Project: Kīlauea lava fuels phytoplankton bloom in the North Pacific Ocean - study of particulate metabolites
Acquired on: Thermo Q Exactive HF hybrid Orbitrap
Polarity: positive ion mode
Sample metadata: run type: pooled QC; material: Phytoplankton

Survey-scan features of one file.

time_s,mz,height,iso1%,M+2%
145,295.165,5.6e4,-,-
145,239.033,5.2e4,-,-
145,263.926,4.7e4,-,-
145,238.067,3.8e4,-,-
145,279.031,3.5e4,-,-
145,179.107,3.4e4,-,-
145,227.201,3.4e4,-,-
145,105.034,3.4e4,-,-
146,195.102,4.7e4,-,-
146,272.961,3.9e4,-,-
147,260.151,6.3e4,-,-
147,196.549,3.9e4,-,-
147,217.989,3.5e4,-,-
147,165.046,4.0e4,-,-
148,213.925,2.0e5,-,-
148,190.072,6.3e4,-,-
148,169.564,3.3e4,-,-
148,183.034,3.3e4,-,-
149,265.155,9.0e4,-,-
149,213.282,6.4e4,-,-
149,214.901,5.9e4,-,-
149,155.975,5.4e4,-,-
149,167.070,3.5e4,-,-
149,274.122,3.3e4,-,-
149,128.951,5.6e5,-,-
149,139.982,8.8e4,-,-
149,152.042,3.6e4,-,-
150,217.107,6.1e4,-,-
150,213.077,3.9e4,-,-
150,140.996,3.9e4,-,-
150,262.913,3.5e4,-,-
150,257.099,3.2e4,-,-
150,391.030,3.2e4,-,-
151,110.522,1.9e5,-,-
151,94.547,7.8e4,-,-
151,255.944,7.1e4,-,-
151,108.518,5.2e4,-,-
151,97.040,3.7e4,-,-
151,233.112,3.5e4,-,-
151,213.185,3.4e4,-,-
151,191.927,3.1e4,-,-
152,297.897,4.6e4,-,-
152,228.069,4.6e5,-,-
152,99.014,8.3e4,-,-
152,340.072,3.6e4,-,-
152,160.987,3.4e4,-,-
154,168.025,3.8e4,-,-
155,245.186,1.6e5,-,-
155,214.256,1.6e5,-,-
155,291.106,4.5e4,-,-
156,99.014,8.1e4,-,-
156,149.956,3.6e4,-,-
156,118.968,3.4e4,-,-
156,148.027,3.3e4,-,-
156,217.989,3.3e4,-,-
156,293.855,3.2e4,-,-
156,295.165,7.5e4,-,-
156,258.043,4.7e4,-,-
156,256.044,4.3e4,-,-
156,198.001,3.8e4,-,-
157,125.038,4.4e5,-,-
157,273.955,3.7e4,-,-
157,123.055,3.4e4,-,-
157,220.935,3.3e4,-,-
157,200.038,3.1e4,-,-
157,110.522,1.9e5,-,-
157,197.154,3.7e4,-,-
157,230.105,3.6e4,-,-
157,332.955,3.3e4,-,-
158,171.102,6.1e4,-,-
158,104.107,3.7e4,-,-
159,148.522,6.8e4,-,-
159,111.522,6.0e4,-,-
159,278.891,3.9e4,-,-
159,110.519,3.6e4,-,-
159,192.845,3.1e4,-,-
159,206.067,5.3e4,-,-
159,101.980,3.2e4,-,-
160,324.192,4.6e4,-,-
160,142.007,3.3e4,-,-
160,111.521,4.8e4,-,-
161,99.014,7.4e4,-,-
162,214.253,1.5e5,-,-
163,99.014,7.3e4,-,-
164,111.522,5.6e4,-,-
164,245.159,3.3e4,-,-
165,210.106,3.5e4,-,-
165,109.042,3.3e4,-,-
166,211.170,3.1e4,-,-
168,371.228,2.9e5,17,-
168,393.210,2.0e5,22,-
168,111.056,3.4e4,-,-
168,115.964,1.9e5,-,-
168,416.285,1.6e5,18,-
168,226.891,3.2e4,-,-
169,99.014,9.4e4,-,-
169,90.507,4.2e4,-,-
169,127.982,3.2e4,-,-
170,295.165,3.9e4,-,-
170,248.050,8.8e4,-,-
